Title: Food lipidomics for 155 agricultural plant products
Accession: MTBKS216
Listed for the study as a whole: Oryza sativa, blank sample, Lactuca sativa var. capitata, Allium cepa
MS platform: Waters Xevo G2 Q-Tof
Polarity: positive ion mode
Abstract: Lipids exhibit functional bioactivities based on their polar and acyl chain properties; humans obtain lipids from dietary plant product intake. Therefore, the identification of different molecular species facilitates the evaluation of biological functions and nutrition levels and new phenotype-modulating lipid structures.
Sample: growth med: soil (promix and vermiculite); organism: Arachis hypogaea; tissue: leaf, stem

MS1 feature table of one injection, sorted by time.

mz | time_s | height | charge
170.129 | 46 | 6.3e2 | -
277.181 | 46 | 4.9e2 | -
149.027 | 46 | 3.5e2 | -
293.198 | 47 | 4.3e2 | -
199.173 | 47 | 3.6e2 | -
144.980 | 49 | 5.4e2 | -
155.974 | 49 | 3.8e2 | -
288.289 | 49 | 1.3e3 | -
171.149 | 49 | 1.1e3 | -
144.983 | 49 | 5.8e2 | -
185.110 | 49 | 4.2e2 | -
228.069 | 50 | 1.0e3 | -
188.957 | 51 | 8.1e2 | -
325.229 | 51 | 4.3e2 | -
149.932 | 52 | 8.9e2 | -
295.225 | 52 | 7.8e2 | -
291.194 | 52 | 3.7e2 | -
277.214 | 52 | 3.6e2 | -
228.172 | 52 | 5.7e2 | -
149.930 | 53 | 8.2e2 | -
275.179 | 54 | 6.5e2 | -
181.124 | 54 | 1.8e3 | 1
149.024 | 54 | 5.8e2 | -
155.976 | 55 | 4.7e2 | -
299.176 | 55 | 4.8e2 | -
313.244 | 55 | 4.3e2 | -
315.195 | 55 | 3.7e2 | -
294.210 | 56 | 2.0e3 | -
351.251 | 56 | 1.5e3 | -
436.296 | 56 | 9.9e2 | -
147.932 | 56 | 8.4e2 | -
317.198 | 56 | 8.8e2 | 1
217.105 | 56 | 4.2e2 | -
146.983 | 56 | 3.6e2 | -
493.347 | 57 | 5.4e2 | -
182.987 | 57 | 3.4e2 | -
181.122 | 57 | 1.4e3 | -
220.175 | 57 | 3.6e2 | -
454.325 | 59 | 1.1e3 | -
170.131 | 59 | 5.0e2 | -
221.117 | 59 | 1.1e3 | -
317.198 | 60 | 9.7e2 | -
392.286 | 60 | 3.9e2 | -
111.092 | 60 | 3.6e2 | -
149.932 | 60 | 9.6e2 | -
220.169 | 60 | 6.8e2 | -
199.171 | 60 | 3.5e2 | -
408.293 | 60 | 3.4e2 | -
167.108 | 61 | 3.4e2 | -
324.240 | 62 | 4.5e2 | -
337.141 | 63 | 1.1e3 | -
146.976 | 63 | 3.8e2 | -
351.248 | 63 | 7.0e2 | -
315.193 | 63 | 5.3e2 | -
171.135 | 63 | 4.0e2 | -
599.401 | 63 | 7.7e2 | -
188.960 | 63 | 6.1e2 | -
599.418 | 64 | 7.3e2 | -
188.957 | 64 | 6.1e2 | -
309.233 | 64 | 6.1e2 | -
170.130 | 64 | 7.6e2 | -
337.148 | 64 | 7.5e2 | -
293.207 | 65 | 6.3e2 | -
600.413 | 65 | 5.6e2 | -
172.951 | 65 | 3.8e2 | -
181.125 | 65 | 3.4e2 | -
295.217 | 65 | 4.6e2 | -
113.072 | 65 | 3.5e2 | -
129.102 | 65 | 3.3e2 | -
174.950 | 65 | 4.1e2 | -
197.002 | 65 | 4.1e2 | -
391.270 | 65 | 4.0e2 | -
599.408 | 66 | 1.2e3 | -
297.193 | 66 | 1.0e3 | -
350.232 | 66 | 5.3e2 | -
295.227 | 66 | 5.5e2 | -
333.202 | 66 | 4.0e2 | -
297.185 | 67 | 5.0e2 | -
283.181 | 67 | 4.9e2 | -
279.174 | 67 | 4.5e2 | -
171.152 | 67 | 5.5e2 | -
339.157 | 67 | 3.8e2 | -
111.093 | 67 | 3.6e2 | -
347.239 | 67 | 3.3e2 | -
197.006 | 68 | 7.9e2 | -
339.165 | 68 | 5.1e2 | -
599.410 | 68 | 1.8e3 | -
275.207 | 68 | 7.6e2 | -
351.255 | 68 | 7.5e2 | -
293.214 | 68 | 4.8e2 | -
249.181 | 68 | 3.3e2 | -
423.302 | 68 | 3.4e2 | -
600.415 | 69 | 9.9e2 | -
188.958 | 69 | 1.0e3 | -
171.148 | 69 | 9.2e2 | -
298.200 | 69 | 4.8e2 | -
391.259 | 70 | 1.1e3 | -
301.217 | 70 | 3.2e2 | -
278.221 | 70 | 1.1e3 | -
293.208 | 70 | 9.7e2 | -
207.159 | 70 | 3.8e2 | -
155.972 | 71 | 5.4e2 | -
353.267 | 72 | 7.9e2 | -
373.252 | 72 | 5.7e2 | -
276.204 | 72 | 4.7e2 | -
144.985 | 72 | 3.7e2 | -
694.398 | 72 | 8.0e2 | -
276.209 | 72 | 4.2e2 | -
391.259 | 72 | 1.0e3 | -
423.314 | 72 | 3.3e2 | -
293.213 | 72 | 1.1e3 | -
325.196 | 72 | 8.8e2 | -
170.130 | 72 | 5.8e2 | -
309.221 | 72 | 3.9e2 | -
199.170 | 73 | 3.7e2 | -
331.105 | 74 | 5.0e2 | -
197.001 | 74 | 4.6e2 | -
278.210 | 74 | 3.8e2 | -
391.277 | 74 | 3.4e2 | -
190.958 | 74 | 9.2e2 | -
316.328 | 74 | 5.5e2 | -
301.219 | 74 | 3.8e2 | -
327.151 | 74 | 3.6e2 | -
293.210 | 74 | 1.3e3 | -
207.051 | 74 | 8.9e2 | -
235.045 | 75 | 1.5e3 | -
311.116 | 75 | 1.4e3 | 1
267.172 | 75 | 5.5e2 | -
150.027 | 76 | 7.4e2 | -
316.323 | 76 | 4.2e2 | -
207.161 | 76 | 3.7e2 | -
694.405 | 76 | 6.6e2 | -
265.140 | 76 | 4.3e2 | -
616.161 | 76 | 4.7e2 | -
601.440 | 76 | 3.3e2 | -
353.143 | 77 | 4.8e2 | -
383.257 | 77 | 4.0e2 | -
205.086 | 77 | 1.2e3 | -
326.141 | 77 | 1.1e3 | 1
340.161 | 77 | 8.8e2 | -
331.102 | 77 | 8.2e2 | -
519.327 | 77 | 4.0e2 | -
170.137 | 77 | 3.6e2 | -
167.034 | 77 | 3.9e2 | -
601.421 | 77 | 3.8e2 | -
265.144 | 78 | 4.9e2 | -
111.092 | 78 | 3.6e2 | -
283.176 | 78 | 1.3e3 | -
146.979 | 78 | 6.1e2 | -
155.976 | 79 | 3.4e2 | -
209.081 | 79 | 6.5e2 | -
197.001 | 79 | 4.2e2 | -
519.320 | 80 | 3.7e2 | -
601.411 | 81 | 6.1e2 | -
171.148 | 81 | 7.4e2 | -
169.132 | 81 | 3.7e2 | -
147.930 | 82 | 8.2e2 | -
207.159 | 83 | 8.5e2 | -
316.317 | 83 | 5.7e2 | -
170.129 | 83 | 6.7e2 | -
277.217 | 83 | 6.5e2 | -
316.320 | 84 | 1.2e3 | -
283.172 | 84 | 7.1e2 | -
147.934 | 84 | 6.7e2 | -
197.003 | 84 | 5.1e2 | -
199.171 | 84 | 5.1e2 | -
241.208 | 84 | 3.7e2 | -
149.932 | 84 | 1.0e3 | -
518.323 | 85 | 1.7e3 | -
519.319 | 85 | 4.2e2 | -
602.433 | 85 | 3.4e2 | -
619.438 | 85 | 3.9e2 | -
247.225 | 85 | 6.7e2 | -
337.140 | 85 | 6.5e2 | -
144.983 | 86 | 4.7e2 | -
599.409 | 86 | 1.2e3 | -
190.958 | 86 | 7.5e2 | -
280.234 | 86 | 8.3e2 | -
301.220 | 87 | 5.9e2 | -
367.271 | 87 | 4.6e2 | -
171.095 | 87 | 4.2e2 | -
617.424 | 87 | 4.9e2 | -
190.960 | 87 | 7.7e2 | -
199.170 | 87 | 4.1e2 | -
179.145 | 87 | 3.5e2 | -
170.131 | 88 | 6.4e2 | -
601.429 | 88 | 5.7e2 | -
111.093 | 88 | 4.7e2 | -
337.143 | 88 | 7.5e2 | -
618.427 | 88 | 4.4e2 | -
171.150 | 88 | 8.1e2 | -
498.315 | 88 | 6.7e2 | -
243.211 | 88 | 6.6e2 | -
280.237 | 88 | 5.6e2 | -
592.374 | 89 | 4.0e2 | -
533.354 | 89 | 1.9e3 | 1
560.381 | 89 | 8.1e2 | 1
278.218 | 89 | 6.8e2 | -
197.001 | 89 | 6.1e2 | -
588.382 | 89 | 5.8e2 | -
623.212 | 89 | 5.4e2 | -
278.213 | 90 | 6.8e2 | -
367.288 | 90 | 6.2e2 | -
261.222 | 91 | 1.9e3 | 1
335.256 | 91 | 1.8e3 | 1
383.282 | 91 | 5.9e2 | -
553.283 | 91 | 5.4e2 | -
221.153 | 91 | 5.2e2 | -
1051.614 | 91 | 5.0e2 | -
383.254 | 91 | 3.9e2 | -
588.365 | 91 | 3.7e2 | -
515.319 | 91 | 1.2e3 | 1
498.307 | 91 | 1.2e3 | -
854.489 | 91 | 3.6e2 | -
383.275 | 92 | 5.8e2 | -
601.421 | 92 | 1.4e3 | -
367.278 | 92 | 7.4e2 | -
515.305 | 92 | 6.0e2 | -
188.957 | 93 | 8.8e2 | -
602.392 | 93 | 4.7e2 | -
221.159 | 93 | 3.3e2 | -
199.168 | 93 | 9.2e2 | -
599.413 | 93 | 3.7e2 | -
583.407 | 93 | 7.6e2 | -
181.121 | 94 | 3.9e2 | -
149.024 | 94 | 5.3e2 | -
190.963 | 95 | 5.9e2 | -
521.341 | 95 | 1.6e3 | -
354.270 | 95 | 5.8e2 | -
111.092 | 95 | 4.0e2 | -
149.018 | 95 | 3.5e2 | -
615.404 | 95 | 3.5e2 | -
618.425 | 96 | 1.1e3 | -
616.402 | 96 | 3.5e2 | -
139.117 | 96 | 6.8e2 | -
585.427 | 96 | 3.5e2 | -
522.347 | 97 | 4.0e2 | -
295.212 | 97 | 5.0e2 | -
301.216 | 98 | 8.4e2 | -
409.274 | 98 | 3.9e2 | -
284.329 | 98 | 3.6e2 | -
295.225 | 98 | 4.7e2 | -
965.037 | 98 | 1.7e3 | -
478.291 | 98 | 1.1e3 | -
188.959 | 98 | 1.0e3 | -
190.958 | 99 | 1.0e3 | -
1286.691 | 99 | 4.2e2 | -
269.188 | 99 | 3.9e2 | -
965.288 | 99 | 1.3e3 | -
583.403 | 99 | 4.2e2 | -
964.533 | 99 | 1.8e3 | 2
964.271 | 99 | 1.1e3 | 2
149.931 | 99 | 9.7e2 | -
1285.366 | 99 | 6.9e2 | 3
964.284 | 100 | 5.6e2 | -
301.212 | 100 | 4.8e2 | -
199.167 | 100 | 4.8e2 | -
585.427 | 100 | 3.5e2 | -
615.408 | 100 | 3.4e2 | -
479.309 | 100 | 4.9e2 | -
279.168 | 100 | 3.2e2 | -
584.423 | 101 | 4.1e2 | -
149.022 | 101 | 5.3e2 | -
387.224 | 101 | 4.5e2 | -
190.955 | 102 | 6.7e2 | -
188.954 | 102 | 6.2e2 | -
171.149 | 102 | 1.1e3 | -
129.102 | 102 | 4.6e2 | -
581.394 | 102 | 3.7e2 | -
854.528 | 102 | 3.3e2 | -
297.243 | 103 | 5.8e2 | -
964.541 | 103 | 4.1e2 | -
584.414 | 103 | 3.8e2 | -
478.296 | 103 | 1.1e3 | -
585.434 | 103 | 4.1e2 | -
521.344 | 103 | 1.7e3 | -
478.288 | 103 | 1.2e3 | -
199.172 | 103 | 4.2e2 | -
111.093 | 103 | 3.8e2 | -
619.428 | 103 | 9.8e2 | -
583.414 | 103 | 7.8e2 | -
111.096 | 104 | 5.6e2 | -
615.400 | 104 | 5.7e2 | -
147.927 | 104 | 4.4e2 | -
301.214 | 104 | 4.0e2 | -
619.439 | 104 | 7.7e2 | -
226.160 | 104 | 4.8e2 | -
326.376 | 104 | 7.4e2 | -
584.422 | 105 | 4.5e2 | -
207.162 | 105 | 3.7e2 | -
275.157 | 105 | 7.5e2 | -
275.257 | 105 | 3.6e2 | -
273.147 | 105 | 7.8e2 | -
301.219 | 105 | 5.1e2 | -
383.280 | 105 | 4.2e2 | -
367.270 | 106 | 6.8e2 | -
617.406 | 106 | 4.0e2 | -
190.959 | 107 | 7.4e2 | -
337.269 | 107 | 6.7e2 | -
273.153 | 107 | 6.4e2 | -
634.416 | 107 | 5.6e2 | -
111.091 | 107 | 4.5e2 | -
784.475 | 107 | 3.4e2 | -
349.249 | 108 | 4.3e2 | -
539.323 | 108 | 1.5e3 | 1
961.028 | 108 | 7.7e2 | -
174.129 | 108 | 7.7e2 | -
540.317 | 108 | 4.0e2 | -
547.375 | 108 | 1.4e3 | -
1280.375 | 108 | 6.3e2 | -
547.345 | 108 | 5.7e2 | -
338.274 | 108 | 4.0e2 | -
560.356 | 108 | 3.6e2 | -
845.473 | 108 | 3.6e2 | -
620.426 | 108 | 3.2e2 | -
532.353 | 109 | 1.7e3 | 1
961.048 | 109 | 5.7e2 | -
620.402 | 109 | 5.4e2 | -
634.425 | 109 | 4.3e2 | -
960.530 | 109 | 1.0e3 | -
1280.725 | 109 | 6.8e2 | 3
188.958 | 109 | 6.5e2 | -
960.276 | 109 | 5.6e2 | 2
599.410 | 109 | 4.4e2 | -
285.224 | 109 | 4.3e2 | -
748.420 | 109 | 3.3e2 | -
190.959 | 110 | 9.3e2 | -
598.399 | 110 | 4.6e2 | -
672.428 | 110 | 3.5e2 | -
742.473 | 110 | 7.4e2 | -
489.304 | 110 | 7.3e2 | -
1280.396 | 110 | 6.7e2 | -
617.416 | 110 | 5.0e2 | -
169.135 | 110 | 4.5e2 | -
616.406 | 110 | 4.5e2 | -
517.330 | 110 | 4.1e2 | -
585.428 | 110 | 7.1e2 | -
741.461 | 110 | 6.9e2 | -
199.169 | 110 | 6.0e2 | -
961.288 | 110 | 5.7e2 | -
600.420 | 111 | 6.0e2 | -
468.400 | 111 | 3.9e2 | -
149.020 | 111 | 4.6e2 | -
747.422 | 112 | 4.6e2 | -
382.243 | 112 | 4.1e2 | -
584.429 | 112 | 4.0e2 | -
285.229 | 112 | 3.5e2 | -
424.365 | 112 | 7.0e2 | -
745.406 | 112 | 5.7e2 | -
320.205 | 112 | 5.5e2 | -
583.429 | 112 | 3.8e2 | -
424.350 | 112 | 3.3e2 | -
520.336 | 113 | 5.7e2 | -
271.207 | 113 | 4.3e2 | -
149.930 | 113 | 9.9e2 | -
633.406 | 113 | 5.9e2 | -
195.118 | 113 | 4.4e2 | -
615.402 | 113 | 7.7e2 | -
616.411 | 113 | 5.5e2 | -
363.316 | 113 | 3.4e2 | -
561.370 | 113 | 3.2e2 | -
740.455 | 113 | 1.6e3 | 1
745.414 | 113 | 7.0e2 | -
349.276 | 113 | 5.8e2 | -
207.158 | 113 | 4.6e2 | -
393.275 | 113 | 4.0e2 | -
269.248 | 113 | 3.6e2 | -
600.395 | 114 | 8.7e2 | -
111.091 | 114 | 5.0e2 | -
363.305 | 114 | 3.8e2 | -
520.345 | 114 | 6.1e2 | -
129.100 | 114 | 3.7e2 | -
144.983 | 115 | 5.3e2 | -
269.252 | 115 | 3.6e2 | -
522.358 | 115 | 5.4e2 | -
634.406 | 115 | 3.5e2 | -
297.223 | 115 | 3.4e2 | -
836.514 | 116 | 3.7e2 | -
170.128 | 116 | 8.5e2 | -
746.438 | 116 | 3.5e2 | -
345.319 | 116 | 5.0e2 | -
615.379 | 116 | 4.3e2 | -
319.279 | 117 | 9.2e2 | -
336.310 | 117 | 4.2e2 | -
436.280 | 117 | 3.4e2 | -
459.169 | 117 | 8.8e2 | -
909.472 | 117 | 8.5e2 | -
745.396 | 117 | 6.4e2 | -
301.214 | 117 | 6.4e2 | -
336.257 | 119 | 1.3e3 | -
263.234 | 119 | 1.1e3 | -
359.274 | 119 | 1.1e3 | -
909.499 | 119 | 9.2e2 | -
676.449 | 119 | 9.0e2 | 1
163.146 | 119 | 9.0e2 | -
297.208 | 119 | 5.9e2 | -
177.163 | 119 | 4.2e2 | -
135.118 | 119 | 4.1e2 | -
159.116 | 119 | 3.5e2 | -
187.149 | 119 | 3.3e2 | -
